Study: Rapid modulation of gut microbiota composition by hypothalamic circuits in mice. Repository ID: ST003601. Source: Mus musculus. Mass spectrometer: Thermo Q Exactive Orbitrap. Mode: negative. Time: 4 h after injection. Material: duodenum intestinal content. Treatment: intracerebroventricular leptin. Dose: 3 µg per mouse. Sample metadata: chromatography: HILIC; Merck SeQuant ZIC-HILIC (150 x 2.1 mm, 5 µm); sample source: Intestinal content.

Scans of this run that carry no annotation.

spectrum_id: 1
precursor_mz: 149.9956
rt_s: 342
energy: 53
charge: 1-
x: [91.990,121.021,91.978,88.005,83.034,95.088,65.051]
RelativeIntensity: [1.000,0.351,0.290,0.286,0.282,0.278,0.239]

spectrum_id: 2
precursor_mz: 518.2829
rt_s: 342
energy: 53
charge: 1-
x: [518.287,81.954,79.958,81.962,83.958]
RelativeIntensity: [1.000,0.776,0.193,0.119,0.106]

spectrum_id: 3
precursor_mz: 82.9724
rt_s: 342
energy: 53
x: [56.306,50.382,78.706]
RelativeIntensity: [1.000,0.950,0.917]

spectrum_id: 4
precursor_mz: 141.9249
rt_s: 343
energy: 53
x: [99.927,91.993,50.026,79.092]
RelativeIntensity: [1.000,0.705,0.553,0.525]

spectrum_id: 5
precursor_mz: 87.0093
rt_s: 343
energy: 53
x: [62.518,73.352]
RelativeIntensity: [1.000,0.919]

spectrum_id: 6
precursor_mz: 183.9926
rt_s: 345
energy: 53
x: [68.996,69.999,113.991,112.988,91.991,154.837,127.879,52.899]
RelativeIntensity: [1.000,0.483,0.204,0.094,0.084,0.057,0.055,0.042]

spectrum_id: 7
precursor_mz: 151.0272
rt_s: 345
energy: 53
x: [91.990,91.995,108.022,136.496,56.304,89.253,62.245]
RelativeIntensity: [1.000,0.457,0.339,0.269,0.240,0.231,0.209]

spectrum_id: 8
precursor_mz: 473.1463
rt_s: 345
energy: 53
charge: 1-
x: [91.992,473.145,232.904,330.729,457.394]
RelativeIntensity: [1.000,0.487,0.391,0.366,0.365]

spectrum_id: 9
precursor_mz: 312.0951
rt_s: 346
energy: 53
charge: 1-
x: [264.923,276.152,182.145,210.913,242.265,282.239,294.938,254.972,81.072,103.946,292.897,132.072,291.806,137.037,93.890,233.829,109.074,82.072,102.896,205.220,277.786,133.904,157.168,280.742,90.098,207.907,265.299,127.060,62.071,94.067,305.036,153.822,120.158,91.990,140.186,82.931]
RelativeIntensity: [1.000,0.992,0.941,0.932,0.932,0.927,0.924,0.903,0.897,0.872,0.869,0.865,0.859,0.845,0.831,0.829,0.826,0.825,0.817,0.816,0.812,0.812,0.812,0.807,0.806,0.793,0.791,0.779,0.778,0.777,0.775,0.761,0.759,0.757,0.740,0.739]

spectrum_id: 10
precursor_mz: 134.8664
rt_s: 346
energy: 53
x: [134.868,91.990,92.027,65.015,89.025]
RelativeIntensity: [1.000,0.682,0.390,0.295,0.286]

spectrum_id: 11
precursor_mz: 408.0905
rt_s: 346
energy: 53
x: [91.995,281.856,198.834,307.912,271.886]
RelativeIntensity: [1.000,0.798,0.776,0.731,0.694]

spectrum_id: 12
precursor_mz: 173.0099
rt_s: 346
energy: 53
x: [72.978,130.061,102.181,64.200,62.007,56.887]
RelativeIntensity: [1.000,0.943,0.883,0.855,0.790,0.727]

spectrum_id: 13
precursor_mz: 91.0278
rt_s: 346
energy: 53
x: [55.913,80.795]
RelativeIntensity: [1.000,0.992]

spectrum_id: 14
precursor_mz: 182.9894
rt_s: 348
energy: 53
x: [68.996,112.987]
RelativeIntensity: [1.000,0.255]

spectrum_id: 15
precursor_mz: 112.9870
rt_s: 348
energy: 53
x: [68.996,112.987,91.990]
RelativeIntensity: [1.000,0.045,0.013]

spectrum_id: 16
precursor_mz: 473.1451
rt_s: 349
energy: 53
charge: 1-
x: [107.051,473.149,59.014,330.814,99.010,188.825,91.993,71.014,123.956]
RelativeIntensity: [1.000,0.898,0.657,0.439,0.431,0.428,0.379,0.356,0.333]

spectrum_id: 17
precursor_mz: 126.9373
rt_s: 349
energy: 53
x: [91.992,82.947,86.705,70.518]
RelativeIntensity: [1.000,0.609,0.223,0.195]

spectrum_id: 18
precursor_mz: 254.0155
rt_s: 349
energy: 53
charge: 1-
x: [61.988,91.990,85.571,174.210,98.761,72.514,115.322,115.501,67.291,53.224,50.481]
RelativeIntensity: [1.000,0.580,0.140,0.134,0.124,0.116,0.116,0.113,0.107,0.100,0.088]

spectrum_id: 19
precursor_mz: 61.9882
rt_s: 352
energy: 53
x: [61.988]
RelativeIntensity: [1.000]

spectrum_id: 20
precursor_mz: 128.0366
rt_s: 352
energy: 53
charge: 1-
x: [128.037,91.992,103.473,59.997,70.595,53.318]
RelativeIntensity: [1.000,0.728,0.167,0.143,0.141,0.138]

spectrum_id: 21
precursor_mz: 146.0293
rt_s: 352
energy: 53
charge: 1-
x: [91.991,129.439,50.863,107.670,60.300,91.754,58.529,57.014]
RelativeIntensity: [1.000,0.567,0.562,0.550,0.517,0.478,0.437,0.414]

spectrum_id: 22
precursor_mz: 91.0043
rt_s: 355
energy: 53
x: [63.170]
RelativeIntensity: [1.000]

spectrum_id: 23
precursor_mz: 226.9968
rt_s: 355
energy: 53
x: [91.988,91.994,145.747,173.569,75.193,55.827,89.337]
RelativeIntensity: [1.000,0.653,0.378,0.376,0.334,0.328,0.308]

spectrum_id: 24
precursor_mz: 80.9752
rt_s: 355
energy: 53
x: [59.015,55.833,56.665]
RelativeIntensity: [1.000,0.996,0.964]

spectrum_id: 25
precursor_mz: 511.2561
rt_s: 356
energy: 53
x: [79.958,511.257,106.982,80.966,184.847,92.888,335.872,67.080]
RelativeIntensity: [1.000,0.668,0.137,0.120,0.070,0.068,0.067,0.065]

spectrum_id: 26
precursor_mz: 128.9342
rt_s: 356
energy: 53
x: [84.943,104.773,112.654,110.436,61.284,75.375,58.515,62.981,62.880]
RelativeIntensity: [1.000,0.427,0.422,0.412,0.383,0.373,0.368,0.357,0.338]

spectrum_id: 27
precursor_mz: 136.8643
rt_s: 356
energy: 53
x: [136.864,91.993,130.930,68.886]
RelativeIntensity: [1.000,0.819,0.750,0.548]

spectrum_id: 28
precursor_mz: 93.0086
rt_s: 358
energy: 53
x: [93.010,65.015,69.602,77.418,67.654,64.006,67.406,56.316]
RelativeIntensity: [1.000,0.901,0.233,0.233,0.225,0.205,0.204,0.198]

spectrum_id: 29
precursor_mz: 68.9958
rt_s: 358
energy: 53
x: [51.158]
RelativeIntensity: [1.000]

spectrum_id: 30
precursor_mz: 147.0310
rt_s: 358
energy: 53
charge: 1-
x: [129.021,91.991,57.034,86.888,77.076]
RelativeIntensity: [1.000,0.770,0.767,0.671,0.506]
